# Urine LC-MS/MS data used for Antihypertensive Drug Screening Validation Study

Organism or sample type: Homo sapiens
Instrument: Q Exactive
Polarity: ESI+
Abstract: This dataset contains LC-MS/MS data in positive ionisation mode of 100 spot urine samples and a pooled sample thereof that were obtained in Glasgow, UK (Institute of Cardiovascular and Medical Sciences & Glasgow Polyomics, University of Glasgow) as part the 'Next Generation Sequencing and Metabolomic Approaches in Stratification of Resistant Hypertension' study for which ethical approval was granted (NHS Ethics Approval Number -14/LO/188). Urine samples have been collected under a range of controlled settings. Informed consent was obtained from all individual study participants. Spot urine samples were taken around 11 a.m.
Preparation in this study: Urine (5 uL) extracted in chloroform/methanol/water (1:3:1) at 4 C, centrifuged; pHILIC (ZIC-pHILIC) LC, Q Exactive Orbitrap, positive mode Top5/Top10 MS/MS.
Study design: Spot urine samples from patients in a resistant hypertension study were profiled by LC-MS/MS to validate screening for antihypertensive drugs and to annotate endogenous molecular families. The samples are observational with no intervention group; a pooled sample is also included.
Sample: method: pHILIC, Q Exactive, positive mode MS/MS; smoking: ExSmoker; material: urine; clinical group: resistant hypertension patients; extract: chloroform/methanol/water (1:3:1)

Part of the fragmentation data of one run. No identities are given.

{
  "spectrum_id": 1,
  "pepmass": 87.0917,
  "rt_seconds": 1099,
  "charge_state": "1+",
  "mzs": [53.0390,58.0656,70.0651,87.0919],
  "intensities": [10,6,100,16]
}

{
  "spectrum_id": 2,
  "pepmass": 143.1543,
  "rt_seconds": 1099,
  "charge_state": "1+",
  "mzs": [55.0545,56.0498,58.0652,72.0806,86.0962,98.0961,100.1117,143.1545],
  "intensities": [20,6,23,100,36,5,81,5]
}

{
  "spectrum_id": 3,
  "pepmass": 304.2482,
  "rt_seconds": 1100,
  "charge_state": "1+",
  "mzs": [53.0023,55.0544,69.0700,111.1164,199.1685],
  "intensities": [6,12,76,100,11]
}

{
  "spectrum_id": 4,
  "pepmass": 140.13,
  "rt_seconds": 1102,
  "mzs": [52.0043,56.9651,80.0240,98.9840,110.9279,112.0950,140.1263],
  "intensities": [4,7,5,13,5,12,100]
}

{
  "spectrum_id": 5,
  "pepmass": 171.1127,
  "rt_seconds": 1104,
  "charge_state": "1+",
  "mzs": [55.0543,57.0574,70.0650,72.0445,72.0806,84.0803,86.0961,89.0708,100.1116,108.0805,111.0919,125.1077,171.1134],
  "intensities": [14,5,4,24,45,9,4,9,58,14,28,100,72]
}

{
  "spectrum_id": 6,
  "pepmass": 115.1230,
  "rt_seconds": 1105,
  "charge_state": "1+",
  "mzs": [55.0544,57.0575,72.0805,74.0965,98.0963],
  "intensities": [34,7,100,28,5]
}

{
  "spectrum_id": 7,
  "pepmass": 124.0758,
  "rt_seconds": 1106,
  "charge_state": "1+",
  "mzs": [80.0491,96.0444,107.0731,124.0764],
  "intensities": [55,8,7,100]
}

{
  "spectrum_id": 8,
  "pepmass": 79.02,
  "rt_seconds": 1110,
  "mzs": [61.0109,62.0185,63.9978,79.0212],
  "intensities": [23,7,100,95]
}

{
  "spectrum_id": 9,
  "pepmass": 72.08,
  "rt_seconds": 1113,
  "mzs": [55.0548,56.0498,57.0575,72.0811],
  "intensities": [19,1,11,100]
}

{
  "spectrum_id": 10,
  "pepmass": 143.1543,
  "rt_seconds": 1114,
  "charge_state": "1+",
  "mzs": [55.0547,56.0498,58.0656,72.0811,86.0960,98.0961,100.1125,143.1545],
  "intensities": [17,7,25,100,35,5,85,5]
}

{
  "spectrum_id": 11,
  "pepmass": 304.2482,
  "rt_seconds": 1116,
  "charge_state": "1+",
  "mzs": [53.0025,55.0544,69.0701,74.0965,111.1165,199.1687,212.0957],
  "intensities": [5,10,65,18,100,20,13]
}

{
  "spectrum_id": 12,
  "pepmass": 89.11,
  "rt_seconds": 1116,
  "mzs": [55.0545,57.0574,72.0445,72.0806],
  "intensities": [19,6,11,100]
}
